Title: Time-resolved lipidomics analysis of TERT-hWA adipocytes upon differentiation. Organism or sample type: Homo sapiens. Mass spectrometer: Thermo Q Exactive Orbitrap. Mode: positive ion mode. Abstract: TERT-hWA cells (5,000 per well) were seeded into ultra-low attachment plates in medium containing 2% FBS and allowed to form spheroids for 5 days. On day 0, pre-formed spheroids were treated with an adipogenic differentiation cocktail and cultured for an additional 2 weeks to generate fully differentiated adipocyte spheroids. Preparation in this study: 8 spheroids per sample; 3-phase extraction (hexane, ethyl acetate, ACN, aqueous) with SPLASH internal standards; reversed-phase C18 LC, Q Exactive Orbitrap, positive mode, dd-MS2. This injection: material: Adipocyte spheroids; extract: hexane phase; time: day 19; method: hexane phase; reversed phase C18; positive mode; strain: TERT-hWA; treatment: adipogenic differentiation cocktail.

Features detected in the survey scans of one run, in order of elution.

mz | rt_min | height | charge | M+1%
261.1102 | 19.84 | 6.9e4 | - | -
567.3216 | 19.84 | 6.7e4 | - | -
813.6393 | 19.84 | 6.6e4 | - | -
777.8124 | 19.84 | 5.1e4 | - | -
410.8562 | 19.89 | 2.0e5 | - | -
342.8686 | 19.89 | 1.6e5 | - | -
412.8532 | 19.89 | 1.3e5 | - | -
515.8917 | 19.89 | 1.3e5 | - | -
309.2036 | 19.89 | 1.2e5 | - | -
685.4366 | 19.89 | 9.9e4 | - | -
374.0630 | 19.89 | 8.6e4 | - | -
573.8506 | 19.89 | 7.8e4 | - | -
709.8265 | 19.89 | 6.5e4 | - | -
372.1361 | 19.89 | 6.3e4 | - | -
389.2541 | 19.89 | 6.2e4 | - | -
470.8124 | 19.89 | 5.2e4 | - | -
634.8767 | 19.93 | 2.8e5 | - | -
569.4334 | 19.93 | 2.3e5 | 1 | 38
429.2402 | 19.93 | 2.0e5 | 1 | 33
447.9039 | 19.93 | 2.0e5 | - | -
441.2976 | 19.93 | 1.6e5 | - | -
393.2978 | 19.93 | 1.3e5 | - | -
917.6991 | 19.93 | 1.3e5 | 1 | 74
553.4599 | 19.93 | 1.1e5 | - | -
559.5174 | 19.93 | 1.0e5 | - | -
828.8075 | 19.93 | 9.7e4 | - | -
358.2502 | 19.93 | 9.3e4 | - | -
587.5484 | 19.93 | 8.6e4 | - | -
641.8384 | 19.93 | 7.6e4 | - | -
301.9003 | 19.93 | 7.2e4 | - | -
400.8275 | 19.93 | 6.2e4 | - | -
350.9870 | 19.93 | 5.9e4 | - | -
274.2012 | 19.93 | 5.5e4 | - | -
829.6685 | 19.98 | 2.8e5 | 1 | 55
284.9100 | 19.98 | 2.4e5 | - | -
354.8944 | 19.98 | 2.0e5 | - | -
478.8438 | 19.98 | 1.8e5 | - | -
576.5350 | 19.98 | 1.7e5 | 1 | 43
255.0587 | 19.98 | 1.6e5 | - | -
546.8310 | 19.98 | 1.5e5 | - | -
437.8754 | 19.98 | 1.4e5 | - | -
369.8876 | 19.98 | 1.2e5 | - | -
317.1148 | 19.98 | 1.2e5 | - | -
480.8410 | 19.98 | 1.1e5 | - | -
505.8631 | 19.98 | 1.1e5 | - | -
558.8575 | 19.98 | 1.0e5 | - | -
274.8812 | 19.98 | 9.4e4 | - | -
372.0659 | 19.98 | 9.2e4 | - | -
351.0992 | 19.98 | 9.0e4 | - | -
257.1359 | 19.98 | 8.6e4 | - | -
340.9287 | 19.98 | 7.9e4 | - | -
750.7940 | 19.98 | 7.9e4 | - | -
344.1046 | 19.98 | 7.8e4 | - | -
378.9001 | 19.98 | 7.4e4 | - | -
264.9282 | 19.98 | 6.8e4 | - | -
694.8310 | 19.98 | 6.8e4 | - | -
425.2146 | 19.98 | 6.6e4 | - | -
348.9902 | 19.98 | 6.6e4 | - | -
269.1361 | 19.98 | 6.5e4 | - | -
818.7797 | 19.98 | 5.9e4 | - | -
408.9165 | 19.98 | 5.7e4 | - | -
310.9129 | 19.98 | 5.3e4 | - | -
402.8246 | 19.98 | 5.3e4 | - | -
299.1100 | 20.02 | 2.1e5 | - | -
358.2010 | 20.02 | 2.0e5 | 1 | 31
422.8818 | 20.02 | 1.8e5 | - | -
490.8693 | 20.02 | 1.5e5 | - | -
548.8284 | 20.02 | 9.7e4 | - | -
416.3732 | 20.02 | 9.4e4 | - | -
359.2403 | 20.02 | 9.3e4 | - | -
286.9072 | 20.02 | 8.4e4 | - | -
626.8437 | 20.02 | 7.8e4 | - | -
450.3576 | 20.02 | 7.5e4 | - | -
431.9174 | 20.02 | 7.2e4 | - | -
684.8037 | 20.02 | 7.1e4 | - | -
651.8678 | 20.02 | 6.9e4 | - | -
945.7314 | 20.07 | 2.4e5 | 1 | 69
692.8353 | 20.07 | 2.0e5 | - | -
952.8318 | 20.07 | 1.6e5 | 1 | 68
311.9290 | 20.07 | 1.4e5 | - | -
682.8070 | 20.07 | 1.1e5 | - | -
322.1863 | 20.07 | 8.1e4 | - | -
352.2478 | 20.07 | 7.3e4 | - | -
422.3263 | 20.07 | 6.8e4 | - | -
469.3292 | 20.07 | 6.1e4 | - | -
274.1710 | 20.07 | 6.0e4 | - | -
276.2169 | 20.07 | 5.2e4 | - | -
760.8219 | 20.11 | 1.5e5 | - | -
770.8500 | 20.11 | 1.4e5 | - | -
787.6783 | 20.11 | 1.1e5 | - | -
838.8381 | 20.11 | 8.3e4 | - | -
616.8151 | 20.11 | 7.8e4 | - | -
272.9411 | 20.11 | 6.6e4 | - | -
284.9931 | 20.11 | 6.1e4 | - | -
470.2454 | 20.11 | 5.6e4 | - | -
916.8324 | 20.16 | 2.5e5 | 1 | 59
928.8271 | 20.16 | 1.0e5 | - | -
937.6994 | 20.16 | 9.7e4 | - | -
301.1618 | 20.16 | 6.4e4 | - | -
886.7838 | 20.20 | 2.8e5 | 1 | 66
603.5342 | 20.20 | 9.1e4 | - | -
366.2638 | 20.20 | 7.2e4 | - | -
335.2212 | 20.20 | 6.4e4 | - | -
460.3058 | 20.20 | 4.8e4 | - | -
665.4620 | 20.25 | 1.1e5 | - | -
411.1721 | 20.25 | 8.2e4 | - | -
262.1649 | 20.25 | 5.9e4 | - | -
385.7751 | 20.25 | 5.9e4 | - | -
594.6024 | 20.25 | 5.3e4 | - | -
979.6664 | 20.29 | 2.3e5 | - | -
1047.6560 | 20.29 | 2.1e5 | 1 | 63
950.8202 | 20.29 | 1.7e5 | - | -
853.6398 | 20.29 | 1.6e5 | - | -
395.3565 | 20.29 | 1.4e5 | - | -
352.3060 | 20.29 | 1.2e5 | - | -
319.2840 | 20.29 | 9.1e4 | - | -
583.3781 | 20.29 | 8.1e4 | - | -
252.9970 | 20.29 | 7.7e4 | - | -
541.4503 | 20.29 | 7.4e4 | - | -
252.1807 | 20.29 | 6.9e4 | - | -
547.4716 | 20.29 | 6.0e4 | - | -
1125.6740 | 20.34 | 1.9e5 | 1 | 78
850.8844 | 20.34 | 1.8e5 | - | -
313.3660 | 20.34 | 1.7e5 | - | -
300.2900 | 20.34 | 1.7e5 | - | -
309.2274 | 20.34 | 1.7e5 | - | -
981.6717 | 20.34 | 1.5e5 | - | -
379.2517 | 20.34 | 1.0e5 | - | -
1193.6655 | 20.34 | 1.0e5 | - | -
409.3723 | 20.34 | 9.3e4 | - | -
422.2899 | 20.34 | 8.6e4 | - | -
527.3649 | 20.34 | 6.7e4 | - | -
380.3374 | 20.38 | 2.8e5 | - | -
393.2885 | 20.38 | 1.7e5 | - | -
300.2021 | 20.38 | 1.3e5 | - | -
298.3471 | 20.38 | 1.2e5 | - | -
295.2113 | 20.38 | 1.0e5 | - | -
391.2708 | 20.38 | 8.7e4 | - | -
285.2976 | 20.38 | 6.0e4 | - | -
857.8273 | 20.42 | 2.4e5 | - | -
399.2501 | 20.42 | 1.0e5 | - | -
256.1755 | 20.42 | 9.5e4 | - | -
290.2843 | 20.42 | 8.8e4 | - | -
772.2734 | 20.42 | 8.0e4 | - | -
892.7960 | 20.47 | 1.2e5 | - | -
384.3469 | 20.47 | 7.2e4 | - | -
299.2579 | 20.47 | 7.1e4 | - | -
378.2490 | 20.52 | 2.9e5 | - | -
1021.6390 | 20.52 | 2.1e5 | - | -
953.6552 | 20.52 | 1.8e5 | 1 | 56
255.1958 | 20.52 | 1.3e5 | - | -
870.7488 | 20.52 | 1.2e5 | - | -
368.2644 | 20.52 | 6.5e4 | - | -
408.3322 | 20.52 | 5.6e4 | - | -
313.2738 | 20.56 | 1.7e5 | - | -
439.3829 | 20.56 | 1.6e5 | - | -
403.2330 | 20.56 | 1.6e5 | - | -
1099.6608 | 20.56 | 1.6e5 | - | -
333.3000 | 20.56 | 1.0e5 | - | -
961.8046 | 20.56 | 1.0e5 | - | -
477.3330 | 20.56 | 9.4e4 | - | -
274.1645 | 20.56 | 8.2e4 | - | -
1167.6465 | 20.56 | 7.9e4 | - | -
257.0994 | 20.56 | 6.4e4 | - | -
822.9043 | 20.61 | 1.7e5 | - | -
827.7877 | 20.61 | 1.0e5 | - | -
713.5578 | 20.61 | 1.0e5 | 1 | 62
400.2330 | 20.61 | 7.3e4 | - | -
308.2797 | 20.65 | 2.9e5 | - | -
584.5247 | 20.65 | 1.8e5 | 1 | 36
690.6163 | 20.65 | 8.2e4 | - | -
267.2317 | 20.65 | 4.9e4 | - | -
797.6650 | 20.69 | 1.7e5 | 1 | 42
1138.8226 | 20.69 | 8.2e4 | - | -
953.8319 | 20.69 | 6.9e4 | - | -
894.7591 | 20.74 | 7.7e4 | - | -
610.5411 | 20.74 | 7.4e4 | - | -
615.4888 | 20.74 | 5.5e4 | - | -
762.8204 | 20.79 | 7.7e4 | - | -
719.8542 | 20.79 | 5.9e4 | - | -
811.7163 | 20.83 | 1.1e5 | - | -
954.8452 | 20.83 | 7.6e4 | - | -
646.4595 | 20.83 | 7.0e4 | - | -
406.2800 | 20.83 | 6.5e4 | - | -
883.7154 | 20.87 | 2.4e5 | 1 | 64
851.7116 | 20.87 | 2.3e5 | - | -
681.4844 | 20.87 | 1.4e5 | - | -
358.2503 | 20.87 | 7.9e4 | - | -
684.8031 | 20.87 | 6.6e4 | - | -
310.9129 | 20.87 | 5.5e4 | - | -
437.3457 | 20.92 | 1.5e5 | - | -
812.7615 | 20.92 | 1.1e5 | - | -
780.7446 | 20.92 | 8.3e4 | - | -
299.1466 | 20.92 | 6.0e4 | - | -
709.8252 | 20.92 | 5.7e4 | - | -
777.8130 | 20.92 | 5.4e4 | - | -
815.7102 | 20.96 | 2.0e5 | 1 | 63
268.2120 | 20.96 | 1.9e5 | - | -
708.5125 | 20.96 | 9.4e4 | - | -
374.0633 | 20.96 | 7.9e4 | - | -
425.2146 | 20.96 | 7.4e4 | - | -
422.3263 | 20.96 | 6.3e4 | - | -
276.8783 | 20.96 | 6.0e4 | - | -
331.2226 | 20.96 | 5.9e4 | - | -
446.8878 | 20.96 | 5.9e4 | - | -
262.1649 | 20.96 | 5.3e4 | - | -
921.7324 | 21.01 | 1.5e5 | - | -
760.8229 | 21.01 | 1.5e5 | - | -
317.1149 | 21.01 | 1.0e5 | - | -
559.5173 | 21.01 | 1.0e5 | - | -
893.7579 | 21.01 | 8.4e4 | - | -
378.9007 | 21.01 | 7.4e4 | - | -
469.3293 | 21.01 | 6.5e4 | - | -
638.6564 | 21.01 | 6.1e4 | - | -
388.2542 | 21.01 | 6.1e4 | - | -
499.9049 | 21.01 | 5.4e4 | - | -
448.3506 | 21.01 | 5.2e4 | - | -
427.8466 | 21.01 | 5.2e4 | - | -
274.2013 | 21.01 | 5.0e4 | - | -
857.7003 | 21.05 | 2.3e5 | 1 | 50
692.8356 | 21.05 | 2.0e5 | - | -
815.6538 | 21.05 | 8.2e4 | - | -
261.1101 | 21.05 | 7.2e4 | - | -
350.9872 | 21.05 | 7.2e4 | - | -
468.8153 | 21.05 | 6.6e4 | - | -
264.9282 | 21.05 | 6.3e4 | - | -
325.2205 | 21.05 | 6.3e4 | - | -
470.8122 | 21.05 | 5.7e4 | - | -
569.4334 | 21.10 | 2.2e5 | 1 | 40
841.6683 | 21.10 | 2.1e5 | 1 | 60
255.0587 | 21.10 | 1.5e5 | - | -
393.2977 | 21.10 | 1.4e5 | - | -
351.0993 | 21.10 | 1.1e5 | - | -
685.4360 | 21.10 | 9.9e4 | - | -
587.5488 | 21.10 | 9.5e4 | - | -
301.9002 | 21.10 | 7.8e4 | - | -
372.0662 | 21.10 | 7.8e4 | - | -
567.3215 | 21.10 | 7.6e4 | - | -
641.8382 | 21.10 | 7.0e4 | - | -
481.2845 | 21.10 | 6.6e4 | - | -
359.2047 | 21.10 | 6.5e4 | - | -
460.3060 | 21.10 | 4.9e4 | - | -
429.2403 | 21.14 | 2.1e5 | 1 | 29
576.5353 | 21.14 | 1.7e5 | 1 | 36
553.4597 | 21.14 | 1.4e5 | - | -
986.9114 | 21.14 | 1.1e5 | 1 | 69
750.7943 | 21.14 | 9.3e4 | - | -
400.8275 | 21.14 | 7.0e4 | - | -
316.2119 | 21.14 | 5.7e4 | - | -
402.8245 | 21.14 | 5.4e4 | - | -
301.1617 | 21.14 | 4.8e4 | - | -
933.7854 | 21.19 | 1.1e5 | - | -
416.3739 | 21.19 | 9.0e4 | - | -
828.8082 | 21.19 | 8.6e4 | - | -
384.2077 | 21.19 | 7.2e4 | - | -
958.8798 | 21.19 | 6.1e4 | - | -
317.3049 | 21.23 | 5.4e4 | - | -
372.1359 | 21.23 | 4.6e4 | - | -
914.8171 | 21.28 | 9.0e4 | - | -
330.2999 | 21.28 | 6.0e4 | - | -
270.9777 | 21.28 | 5.5e4 | - | -
262.0504 | 21.28 | 5.4e4 | - | -
876.6626 | 21.32 | 2.3e5 | - | -
859.7739 | 21.32 | 1.9e5 | 1 | 80
1085.7189 | 21.32 | 1.8e5 | 1 | 67
1007.7041 | 21.32 | 1.2e5 | 1 | 78
560.4232 | 21.32 | 1.1e5 | - | -
267.2317 | 21.32 | 6.0e4 | - | -
332.9990 | 21.32 | 5.4e4 | - | -
939.7138 | 21.37 | 2.7e5 | - | -
1017.7320 | 21.37 | 2.2e5 | 1 | 74
314.2690 | 21.37 | 1.9e5 | - | -
992.8867 | 21.37 | 1.8e5 | 1 | 71
966.7344 | 21.37 | 1.5e5 | 1 | 54
881.6851 | 21.37 | 1.2e5 | - | -
1015.8525 | 21.37 | 1.1e5 | - | -
1075.6872 | 21.37 | 1.0e5 | 1 | 67
1153.7027 | 21.37 | 1.0e5 | - | -
368.2641 | 21.37 | 7.0e4 | - | -
563.3693 | 21.37 | 6.9e4 | - | -
308.2065 | 21.37 | 6.2e4 | - | -
328.2480 | 21.37 | 5.4e4 | - | -
974.8104 | 21.37 | 4.9e4 | - | -
876.9409 | 21.41 | 1.9e5 | - | -
310.2228 | 21.41 | 1.3e5 | - | -
286.2379 | 21.41 | 1.2e5 | - | -
400.2975 | 21.41 | 8.8e4 | - | -
319.2844 | 21.41 | 6.6e4 | - | -
291.2531 | 21.46 | 1.7e5 | - | -
271.2270 | 21.46 | 8.5e4 | - | -
304.2997 | 21.46 | 6.0e4 | - | -
320.3161 | 21.50 | 6.8e4 | - | -
298.2453 | 21.50 | 5.6e4 | - | -
303.2892 | 21.50 | 5.4e4 | - | -
293.2102 | 21.50 | 5.2e4 | - | -
991.7153 | 21.54 | 2.6e5 | 1 | 58
1059.7033 | 21.54 | 2.2e5 | 1 | 56
966.8691 | 21.54 | 2.0e5 | 1 | 66
940.7176 | 21.54 | 1.9e5 | 1 | 69
954.8396 | 21.54 | 1.6e5 | 1 | 75
306.2427 | 21.54 | 1.1e5 | - | -
497.4249 | 21.54 | 7.5e4 | - | -
385.7753 | 21.54 | 6.3e4 | - | -
833.7596 | 21.59 | 2.4e5 | - | -
850.6528 | 21.59 | 1.5e5 | - | -
916.8321 | 21.59 | 1.5e5 | 1 | 75
1049.6737 | 21.59 | 1.3e5 | - | -
1127.6908 | 21.59 | 1.2e5 | 1 | 60
462.1467 | 21.59 | 8.6e4 | - | -
550.4907 | 21.59 | 7.2e4 | - | -
283.1749 | 21.59 | 4.8e4 | - | -
855.8258 | 21.63 | 1.3e5 | 1 | 63
989.8334 | 21.63 | 1.2e5 | 1 | 71
300.2169 | 21.68 | 7.5e4 | - | -
870.7597 | 21.77 | 1.5e5 | - | -
839.7469 | 21.77 | 7.9e4 | - | -
834.7914 | 21.81 | 2.4e5 | 1 | 48
887.6843 | 21.81 | 1.1e5 | - | -
965.6991 | 21.81 | 8.1e4 | - | -
295.2116 | 21.81 | 5.7e4 | - | -
895.7729 | 21.85 | 1.5e5 | 1 | 51
332.2797 | 21.85 | 8.5e4 | - | -
963.8190 | 21.85 | 6.7e4 | - | -
488.9563 | 21.85 | 6.1e4 | - | -
326.2687 | 21.85 | 5.2e4 | - | -
305.1722 | 21.85 | 4.5e4 | - | -
414.1835 | 21.90 | 6.4e4 | - | -
626.8451 | 21.94 | 1.0e5 | - | -
843.7418 | 21.99 | 1.5e5 | 1 | 65
841.6677 | 21.99 | 7.7e4 | - | -
408.3324 | 21.99 | 4.4e4 | - | -
808.7789 | 22.03 | 1.6e5 | 1 | 65
813.7319 | 22.03 | 1.5e5 | - | -
802.6975 | 22.03 | 8.5e4 | - | -
777.8134 | 22.03 | 5.1e4 | - | -
869.7000 | 22.08 | 2.6e5 | - | -
869.7567 | 22.08 | 2.6e5 | - | -
843.6844 | 22.08 | 2.1e5 | 1 | 58
358.2012 | 22.08 | 1.8e5 | - | -
583.8796 | 22.08 | 1.5e5 | - | -
956.8660 | 22.08 | 8.8e4 | 1 | 70
951.7796 | 22.08 | 8.5e4 | - | -
308.2071 | 22.08 | 5.2e4 | - | -
624.8481 | 22.12 | 2.6e5 | - | -
818.7818 | 22.12 | 6.2e4 | - | -
268.1992 | 22.12 | 4.6e4 | - | -
355.2891 | 22.22 | 4.9e4 | - | -
616.8162 | 22.26 | 9.4e4 | - | -
932.8612 | 22.31 | 2.7e5 | - | -
344.1047 | 22.31 | 8.1e4 | - | -
313.2356 | 22.31 | 7.5e4 | - | -
606.7878 | 22.31 | 5.4e4 | - | -
762.8209 | 22.31 | 4.7e4 | - | -
504.8473 | 22.31 | 4.6e4 | - | -
284.2222 | 22.31 | 4.5e4 | - | -
464.3742 | 22.35 | 1.8e5 | - | -
696.6076 | 22.35 | 1.2e5 | - | -
651.8674 | 22.35 | 8.0e4 | - | -
536.8036 | 22.35 | 6.5e4 | - | -
446.8883 | 22.35 | 5.8e4 | - | -
385.2923 | 22.35 | 5.3e4 | - | -
516.4270 | 22.35 | 4.9e4 | - | -
332.8402 | 22.35 | 4.8e4 | - | -
328.2484 | 22.35 | 4.7e4 | - | -
371.1627 | 22.35 | 4.6e4 | - | -
515.8925 | 22.40 | 1.5e5 | - | -
558.8577 | 22.40 | 1.2e5 | - | -
270.9780 | 22.40 | 6.9e4 | - | -
709.8261 | 22.40 | 6.8e4 | - | -
719.8548 | 22.40 | 6.1e4 | - | -
276.2173 | 22.40 | 5.3e4 | - | -
464.2931 | 22.40 | 4.7e4 | - | -
614.8193 | 22.44 | 1.3e5 | - | -
358.2509 | 22.44 | 7.1e4 | - | -
563.8222 | 22.44 | 6.4e4 | - | -
588.5527 | 22.44 | 5.8e4 | - | -
291.1936 | 22.44 | 5.0e4 | - | -
369.2979 | 22.44 | 4.9e4 | - | -
422.8822 | 22.49 | 2.2e5 | - | -
573.8507 | 22.49 | 1.1e5 | - | -
363.9300 | 22.49 | 8.4e4 | - | -
828.8112 | 22.53 | 8.8e4 | - | -
694.8328 | 22.53 | 7.4e4 | - | -
962.9120 | 22.58 | 1.6e5 | 1 | 59
892.8334 | 22.58 | 1.3e5 | 1 | 59
948.8971 | 22.58 | 7.5e4 | - | -
920.8646 | 22.58 | 6.9e4 | - | -
264.9286 | 22.58 | 6.3e4 | - | -
499.9054 | 22.58 | 6.0e4 | - | -
896.7994 | 22.58 | 5.9e4 | - | -
431.9178 | 22.67 | 8.0e4 | - | -
362.7594 | 22.67 | 5.3e4 | - | -
918.8500 | 22.71 | 5.5e4 | - | -
267.2320 | 22.71 | 5.0e4 | - | -
666.6884 | 22.71 | 5.0e4 | - | -
385.2923 | 22.76 | 5.5e4 | - | -
371.1631 | 22.81 | 5.0e4 | - | -
443.3348 | 22.85 | 1.0e5 | - | -
399.3086 | 22.85 | 8.8e4 | - | -
684.8042 | 22.85 | 6.9e4 | - | -
